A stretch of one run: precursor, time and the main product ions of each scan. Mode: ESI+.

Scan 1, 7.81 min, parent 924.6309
Weak [0-4%]: m/z 639.360
Very strong [50-100%]: m/z 924.632

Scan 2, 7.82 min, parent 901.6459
Weak [0-4%]: m/z 87.042	133.084	177.110	184.070	221.134	309.196	309.280	313.295	353.215	443.367	487.402	720.184	897.570	897.615	898.129	898.571	898.722	899.550
Medium [4-15%]: m/z 89.060
Strong [15-50%]: m/z 312.299	901.648
Very strong [50-100%]: m/z 311.295

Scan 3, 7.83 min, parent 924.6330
Weak [0-4%]: m/z 283.255	309.277	311.292	312.303	313.302	639.357	841.039	920.618	920.688	921.625	922.621	923.002
Medium [4-15%]: m/z 922.006
Very strong [50-100%]: m/z 924.631

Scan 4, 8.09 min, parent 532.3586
Weak [0-4%]: m/z 85.099	133.084	166.091	177.107	188.104	221.137	336.255	337.301	338.314	395.211	395.726	511.401	512.407	521.364	521.886	522.367	529.348	529.397	529.873	530.351
Medium [4-15%]: m/z 89.061
Very strong [50-100%]: m/z 532.358

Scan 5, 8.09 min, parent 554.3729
Weak [0-4%]: m/z 87.044	89.062	97.110	133.086	144.078	155.180	177.111	187.132	203.104	210.115	221.126	232.128	276.173	298.174	311.299	339.318	395.229	435.205	534.784	551.385	552.403
Very strong [50-100%]: m/z 554.373

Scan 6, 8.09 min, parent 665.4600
Weak [0-4%]: m/z 117.088	125.095	133.086	177.111	199.142	211.094	227.129	296.289	341.265	410.229	456.374	483.364	505.367	662.500
Medium [4-15%]: m/z 184.072	311.295	409.220	477.357	662.450	662.903	663.457
Very strong [50-100%]: m/z 665.459

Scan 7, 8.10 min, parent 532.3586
Weak [0-4%]: m/z 85.101	89.056	117.094	133.085	155.097	166.071	166.095	177.114	188.100	311.297	339.327	395.232	407.276	428.247	510.828	511.032	521.869	529.375	529.445	530.307
Medium [4-15%]: m/z 521.366
Very strong [50-100%]: m/z 532.358

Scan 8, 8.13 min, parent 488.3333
Weak [0-4%]: m/z 85.100	89.058	122.106	124.077	133.084	177.113	189.090	195.138	217.191	233.105	233.134	235.132	303.133	337.313	408.231	477.342	477.852	479.355	485.864	486.294	486.360
Very strong [50-100%]: m/z 488.333

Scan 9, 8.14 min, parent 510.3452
Weak [0-4%]: m/z 89.062	99.047	109.101	137.061	147.080	155.105	165.082	181.108	207.105	243.148	339.250	473.392	477.347	481.253	493.394
Medium [4-15%]: m/z 188.102	291.159	311.307	373.208	467.351	507.360
Very strong [50-100%]: m/z 510.347

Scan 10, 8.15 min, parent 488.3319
Weak [0-4%]: m/z 99.114	141.059	141.077	144.078	154.091	154.128	155.100	166.088	189.153	212.162	235.128	237.123	255.166	303.182	314.744	331.166	352.205	454.258	485.358
Medium [4-15%]: m/z 233.112	337.316
Very strong [50-100%]: m/z 488.332

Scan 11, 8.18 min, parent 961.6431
Weak [0-4%]: m/z 175.122	199.131	233.115	283.262	284.262	309.286	312.299	355.809	423.372	863.599	911.077	918.267	957.578	958.111	959.090	959.681	960.107
Medium [4-15%]: m/z 311.298	957.650	958.653	959.596
Very strong [50-100%]: m/z 961.643

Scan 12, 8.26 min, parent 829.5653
Weak [0-4%]: m/z 79.057	85.064	133.088	283.264	293.209	309.275	312.286	350.190	429.374	545.296	748.473	824.997	826.006
Medium [4-15%]: m/z 215.130	825.544	825.585	826.560	827.015	827.539	828.018
Strong [15-50%]: m/z 826.512
Very strong [50-100%]: m/z 829.564

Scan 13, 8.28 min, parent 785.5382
Weak [0-4%]: m/z 83.086	133.088	184.084	215.125	253.209	309.206	311.294	325.193	335.224	411.361	704.957	750.036	753.496	763.553	781.546	781.983	782.988	784.001
Medium [4-15%]: m/z 309.279	782.493	783.508
Very strong [50-100%]: m/z 785.539

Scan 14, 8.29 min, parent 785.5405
Weak [0-4%]: m/z 129.067	133.089	173.091	184.076	337.311	461.272	766.591	770.817	783.986
Medium [4-15%]: m/z 147.098	215.127	309.280	311.297	529.395	768.452	781.561	782.489	782.540	782.598	783.000
Strong [15-50%]: m/z 783.537
Very strong [50-100%]: m/z 785.541

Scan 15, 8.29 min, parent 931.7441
Weak [0-4%]: m/z 87.042	131.074	145.103	215.123	309.280	310.277	311.296	453.385	540.290	617.911	821.498	858.542	927.606	927.790	927.929	928.621	929.056	929.542	929.581	929.639	930.057
Very strong [50-100%]: m/z 931.742

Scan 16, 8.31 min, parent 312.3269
Weak [0-4%]: m/z 113.060	162.095	199.092	200.191	237.110	276.876	310.261
Medium [4-15%]: m/z 111.044	123.081	125.062	137.089	169.087
Very strong [50-100%]: m/z 312.325

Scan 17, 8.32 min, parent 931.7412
Weak [0-4%]: m/z 126.092	177.114	199.131	241.109	259.153	313.262	339.327	340.330	795.500	859.544	927.604	927.657	927.782	928.065	928.088	928.564	928.624	929.602	929.644	929.714	930.078
Very strong [50-100%]: m/z 931.741

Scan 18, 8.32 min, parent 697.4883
Weak [0-4%]: m/z 81.069	108.086	157.081	221.134	239.149	283.263	310.280	311.297	413.221	529.343	625.398	635.443	693.941	694.430	694.471	694.948	695.541	695.945
Medium [4-15%]: m/z 309.277	695.438	695.475
Very strong [50-100%]: m/z 697.486

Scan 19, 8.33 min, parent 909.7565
Strong [15-50%]: m/z 85.102	99.115	113.132	115.074	175.131	291.213	312.333	367.269	370.379	427.420	428.419	485.456	905.547	905.606	906.080	906.623	909.760
Very strong [50-100%]: m/z 117.092	253.288	311.332	369.371	907.634

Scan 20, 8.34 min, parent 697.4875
Weak [0-4%]: m/z 121.108	167.142	173.121	283.230	285.133	291.223	309.275	311.304	312.305	339.339	433.308	437.258	568.085	597.450	693.440	694.437	694.473	694.920	695.968
Medium [4-15%]: m/z 695.419	695.461
Very strong [50-100%]: m/z 697.486

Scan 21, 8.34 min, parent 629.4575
Medium [4-15%]: m/z 109.097	133.089	181.129	187.098	207.145	232.139	239.158	309.289	310.281	311.297	426.361	427.367	439.343	625.459	625.938	626.449	627.333	627.909
Strong [15-50%]: m/z 627.396	627.419	627.454
Very strong [50-100%]: m/z 629.460

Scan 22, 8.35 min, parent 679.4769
Weak [0-4%]: m/z 135.118	171.141	184.070	199.136	209.802	313.271	321.273	339.326	366.244	387.252	402.066	417.319	605.404	642.917	663.454	676.614
Medium [4-15%]: m/z 309.278	311.291	676.429	676.936
Very strong [50-100%]: m/z 677.489	679.475

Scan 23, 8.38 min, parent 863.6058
Weak [0-4%]: m/z 119.094	121.101	187.131	215.126	277.766	283.263	425.366	533.377	810.523	860.097
Medium [4-15%]: m/z 309.279	429.372	430.378	431.378	437.355	859.576	860.548	860.599	861.051	861.580	862.049
Very strong [50-100%]: m/z 863.604

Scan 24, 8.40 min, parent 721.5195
Weak [0-4%]: m/z 149.088	187.102	199.097	231.061	243.130	283.269	310.280	311.293	331.173	375.199	609.442	634.379	635.422	653.447	717.557	718.551	719.420
Medium [4-15%]: m/z 309.278	718.481	719.479	719.532
Very strong [50-100%]: m/z 721.522

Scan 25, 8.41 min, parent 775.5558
Weak [0-4%]: m/z 117.089	175.134	229.157	302.214	309.275	311.302	340.333	463.248	612.527	613.527	761.551	771.514	771.535	772.489	772.515	772.967	773.026	773.998
Medium [4-15%]: m/z 772.013	773.501	773.539
Very strong [50-100%]: m/z 775.555

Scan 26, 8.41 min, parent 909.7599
Medium [4-15%]: m/z 906.084	907.542	907.699
Strong [15-50%]: m/z 85.100	97.100	113.135	117.090	127.148	169.193	175.134	253.291	312.340	370.374	427.417	905.576	905.610	906.560	907.641	908.073	909.756
Very strong [50-100%]: m/z 311.331	369.371

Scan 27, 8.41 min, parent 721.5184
Weak [0-4%]: m/z 125.094	133.086	243.126	259.136	292.286	293.211	309.281	311.297	312.296	339.327	437.222	635.402	701.548	718.551	718.948	719.403	719.951
Medium [4-15%]: m/z 199.093	717.936	718.462	719.499
Very strong [50-100%]: m/z 721.521

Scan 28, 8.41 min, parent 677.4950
Weak [0-4%]: m/z 97.105	171.105	188.073	215.145	227.127	246.148	282.284	287.135	309.277	311.298	323.224	359.213	411.266	490.281	673.407	673.939	674.485	674.549	675.354	675.608
Medium [4-15%]: m/z 675.453
Very strong [50-100%]: m/z 677.495

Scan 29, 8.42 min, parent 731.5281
Weak [0-4%]: m/z 89.061	99.081	133.087	199.135	291.202	309.277	311.293	339.330	340.314	411.359	419.230	579.378	724.491	727.500	727.969	728.485	728.960	728.997	729.465	729.516	729.974
Very strong [50-100%]: m/z 731.526

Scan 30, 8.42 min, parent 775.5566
Weak [0-4%]: m/z 87.041	177.131	215.128	227.127	283.264	295.228	309.280	319.215	321.244	357.161	449.290	749.550	771.606	772.988
Medium [4-15%]: m/z 463.250	771.492	771.555	772.012	772.507	773.536	773.992
Very strong [50-100%]: m/z 775.555

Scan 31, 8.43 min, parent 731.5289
Weak [0-4%]: m/z 117.091	199.132	283.263	293.210	309.274	311.293	347.210	367.289	368.039	395.231	511.365	611.325	612.375	728.417	728.497	728.555	728.973	729.417	729.500	729.538	729.963
Very strong [50-100%]: m/z 731.528

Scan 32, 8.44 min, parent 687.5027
Weak [0-4%]: m/z 268.992	277.180	293.209	299.061	309.281	355.072	359.024	371.105	372.106	375.198	429.095	445.123	446.123	447.105	683.479	684.431	684.512	684.583	684.968	685.940
Medium [4-15%]: m/z 685.490
Very strong [50-100%]: m/z 687.502

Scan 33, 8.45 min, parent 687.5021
Weak [0-4%]: m/z 133.083	166.138	167.058	225.041	309.277	341.338	356.071	371.097	375.201	401.196	683.493	683.565	684.460	684.516	684.936	685.410
Medium [4-15%]: m/z 685.485
Very strong [50-100%]: m/z 687.503

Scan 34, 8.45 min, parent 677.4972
Weak [0-4%]: m/z 89.060	127.030	156.083	216.114	271.151	309.275	310.283	311.293	312.297	339.330	355.189	403.219	415.308	420.735	659.437	674.434	674.525	674.635	674.946	675.472	675.953
Very strong [50-100%]: m/z 677.497

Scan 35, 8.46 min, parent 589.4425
Weak [0-4%]: m/z 115.112	130.088	159.133	175.130	199.102	231.160	329.239	335.188	337.200	339.333	403.795	407.220	409.343	411.359	412.374	503.340	585.926	586.043	586.402
Medium [4-15%]: m/z 463.297	587.429
Very strong [50-100%]: m/z 589.444

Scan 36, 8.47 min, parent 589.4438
Weak [0-4%]: m/z 89.063	117.089	133.084	175.134	183.111	215.089	309.286	311.307	322.225	399.374	402.341	411.360	412.363	464.294	558.016	577.488	586.045	586.430	587.049	587.433	587.716
Very strong [50-100%]: m/z 589.445

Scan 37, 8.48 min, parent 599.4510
Weak [0-4%]: m/z 81.030	182.113	183.100	203.145	243.177	275.204	295.066	309.283	399.333	408.376	421.379	423.370	427.369	467.288	560.505	561.514	569.386	596.399	596.916	597.916
Medium [4-15%]: m/z 597.446
Very strong [50-100%]: m/z 599.449

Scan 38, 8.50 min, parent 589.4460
Weak [0-4%]: m/z 95.049	117.090	121.105	127.151	132.983	145.120	177.102	258.217	323.252	400.371	410.348	411.351	412.372	540.391	558.013	586.060	586.371	586.440	587.473	587.547
Medium [4-15%]: m/z 587.420
Very strong [50-100%]: m/z 589.443

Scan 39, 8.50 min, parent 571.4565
Weak [0-4%]: m/z 129.088	166.170	275.149	276.279	309.283	311.292	365.286	395.366	396.389	412.364	423.364	424.358	443.311	537.421	550.495	568.411	568.490	569.394	569.861
Medium [4-15%]: m/z 317.172	569.438
Very strong [50-100%]: m/z 571.456

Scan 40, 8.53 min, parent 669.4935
Medium [4-15%]: m/z 95.087	185.148	187.145	214.148	225.165	310.314	332.183	334.185	335.251	341.306	415.201	423.358	485.345	581.330	661.080	666.390	666.442	666.552	666.956	667.931
Strong [15-50%]: m/z 667.459
Very strong [50-100%]: m/z 669.491

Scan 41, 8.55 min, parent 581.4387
Weak [0-4%]: m/z 99.118	108.085	139.075	159.120	170.968	193.116	234.175	254.288	265.178	273.128	315.132	319.117	339.320	341.301	551.436	552.351
Medium [4-15%]: m/z 193.144	247.171	578.415	579.382	579.429
Very strong [50-100%]: m/z 581.438

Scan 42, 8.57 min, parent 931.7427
Weak [0-4%]: m/z 927.796	928.677	928.795	929.614
Very strong [50-100%]: m/z 931.742

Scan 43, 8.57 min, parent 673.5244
Weak [0-4%]: m/z 199.136	549.241	633.099
Medium [4-15%]: m/z 191.178	234.832	247.830	285.153	294.215	309.283	370.282	415.207	417.198	424.364	649.122	652.597	670.434	670.473	670.540	671.379
Strong [15-50%]: m/z 671.434	671.508
Very strong [50-100%]: m/z 673.520

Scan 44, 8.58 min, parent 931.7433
Weak [0-4%]: m/z 927.789	929.618
Very strong [50-100%]: m/z 931.742

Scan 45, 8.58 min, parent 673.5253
Weak [0-4%]: m/z 181.098	215.138	218.166	224.132	239.124	283.262	316.284	325.283	503.219	652.385	669.614	670.503	670.548	671.580
Medium [4-15%]: m/z 284.283	309.274	573.421	671.386	671.442	671.936
Strong [15-50%]: m/z 671.506
Very strong [50-100%]: m/z 673.520

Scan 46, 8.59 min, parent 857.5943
Medium [4-15%]: m/z 85.069	193.116	215.127	221.136	263.229	303.214	307.265	309.257	309.281	487.310	762.489	779.520	851.674	854.040	854.607	855.477
Strong [15-50%]: m/z 853.591	854.560	855.547	855.599	856.044
Very strong [50-100%]: m/z 857.591

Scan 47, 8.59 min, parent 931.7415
Weak [0-4%]: m/z 927.793
Very strong [50-100%]: m/z 931.741

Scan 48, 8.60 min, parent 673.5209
Weak [0-4%]: m/z 101.069	229.158	300.685	530.396	652.601
Medium [4-15%]: m/z 85.102	87.043	107.083	189.115	215.152	299.273	311.296	345.202	411.360	516.345	603.227	613.469	631.519	670.424	671.420
Very strong [50-100%]: m/z 671.507	673.523

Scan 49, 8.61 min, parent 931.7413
Weak [0-4%]: m/z 927.782	928.795
Very strong [50-100%]: m/z 931.742

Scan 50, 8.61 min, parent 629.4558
Strong [15-50%]: m/z 95.086	117.090	166.128	173.158	175.138	202.082	243.173	249.151	259.137	272.188	272.209	301.215	475.267	503.370	578.033	614.752	626.432	627.066
Very strong [50-100%]: m/z 115.113	626.916	627.442	627.482

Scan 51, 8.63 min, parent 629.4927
Weak [0-4%]: m/z 175.155	190.906	237.112	283.262	459.191	561.384	601.962
Medium [4-15%]: m/z 99.080	109.099	115.114	139.090	147.118	173.153	185.135	214.155	245.120	247.179	289.230	626.169	626.412
Strong [15-50%]: m/z 627.467
Very strong [50-100%]: m/z 629.497

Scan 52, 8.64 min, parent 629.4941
Weak [0-4%]: m/z 95.085	113.073	117.091	175.141	221.175	231.201	237.160	243.179	277.218	321.233	409.348	626.478	626.971
Medium [4-15%]: m/z 173.080	199.142	272.188	375.209	411.359	626.437	627.415
Strong [15-50%]: m/z 627.470
Very strong [50-100%]: m/z 629.496

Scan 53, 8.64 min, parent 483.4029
Weak [0-4%]: m/z 95.055	135.077	135.118	144.014	207.212	246.172	259.173	283.259	297.154	298.263	314.176	344.319	477.821	481.248	481.315
Medium [4-15%]: m/z 133.082	154.172	327.308	480.538	481.362
Strong [15-50%]: m/z 326.305
Very strong [50-100%]: m/z 483.404

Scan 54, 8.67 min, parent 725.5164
Medium [4-15%]: m/z 99.091	196.142	212.839	227.125	239.154	241.161	251.117	307.261	309.274	310.284	339.257	353.350	489.331	706.667	721.983	722.755	722.984	723.531	723.980
Strong [15-50%]: m/z 722.489	723.477
Very strong [50-100%]: m/z 725.524

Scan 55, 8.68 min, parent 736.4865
Medium [4-15%]: m/z 87.044	117.093	145.106	171.099	196.151	198.184	199.142	310.281	337.315	415.365	447.293	513.370	732.566	732.981
Strong [15-50%]: m/z 283.265	309.283	311.296	733.470	733.533	734.006	734.470
Very strong [50-100%]: m/z 736.483

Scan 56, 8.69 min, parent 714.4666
Medium [4-15%]: m/z 165.091	179.107	205.158	224.165	260.246	277.181	298.169	321.234	339.719	357.257	431.152	687.923	699.578	700.520	711.588	712.954
Strong [15-50%]: m/z 265.165	309.272	711.490	711.535	712.526
Very strong [50-100%]: m/z 714.468

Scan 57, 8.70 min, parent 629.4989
Weak [0-4%]: m/z 113.096	173.090	175.083	181.130	199.164	209.152	258.172	291.202	301.121	341.201	341.267	352.307	371.250	378.237	400.268	432.182	626.034	626.486	626.919
Medium [4-15%]: m/z 411.356
Strong [15-50%]: m/z 627.476
Very strong [50-100%]: m/z 629.497

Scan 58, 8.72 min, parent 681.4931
Medium [4-15%]: m/z 173.092	217.107	277.224	280.272	281.309	307.262	313.264	325.327	349.178	383.147	383.219	400.305	429.254	481.266	548.381	595.409	677.475	679.944
Strong [15-50%]: m/z 678.435	678.484	679.456
Very strong [50-100%]: m/z 681.489

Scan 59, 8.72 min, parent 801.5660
Medium [4-15%]: m/z 139.110	199.129	201.127	245.224	283.248	307.256	311.305	387.196	575.407	577.890	713.965	714.471	715.013	797.523	797.609	798.017	798.612	798.667
Strong [15-50%]: m/z 309.279	798.514	799.532
Very strong [50-100%]: m/z 801.563

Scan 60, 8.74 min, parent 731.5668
Weak [0-4%]: m/z 108.087	331.679	716.747
Medium [4-15%]: m/z 135.115	171.133	217.108	368.188	411.285	473.302	630.190	719.994	727.541	727.963	727.995	728.325	728.462	728.547	728.614	729.477	729.977
Strong [15-50%]: m/z 729.552
Very strong [50-100%]: m/z 731.563

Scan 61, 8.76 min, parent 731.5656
Weak [0-4%]: m/z 152.072	229.159	249.152	277.230	311.297	331.191	335.292	373.279	407.366	423.354	445.268	492.565	647.469	716.605	727.519	728.990	729.967
Medium [4-15%]: m/z 728.462	728.534	729.472
Strong [15-50%]: m/z 729.545
Very strong [50-100%]: m/z 731.565

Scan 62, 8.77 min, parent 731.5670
Weak [0-4%]: m/z 179.128	227.126	229.170	300.286	321.244	365.344	407.361	582.377	710.546	713.966	717.474	729.344	729.987
Medium [4-15%]: m/z 203.179	227.203	309.282	727.531	728.531	728.991	729.467
Strong [15-50%]: m/z 729.546
Very strong [50-100%]: m/z 731.565

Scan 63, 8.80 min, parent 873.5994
Medium [4-15%]: m/z 133.087	215.134	267.105	283.253	311.294	320.741	337.230	351.230	488.802	662.453	789.529	791.017	870.628	871.032	872.074
Strong [15-50%]: m/z 89.059	309.277	869.554	870.070	870.569	871.610
Very strong [50-100%]: m/z 873.599
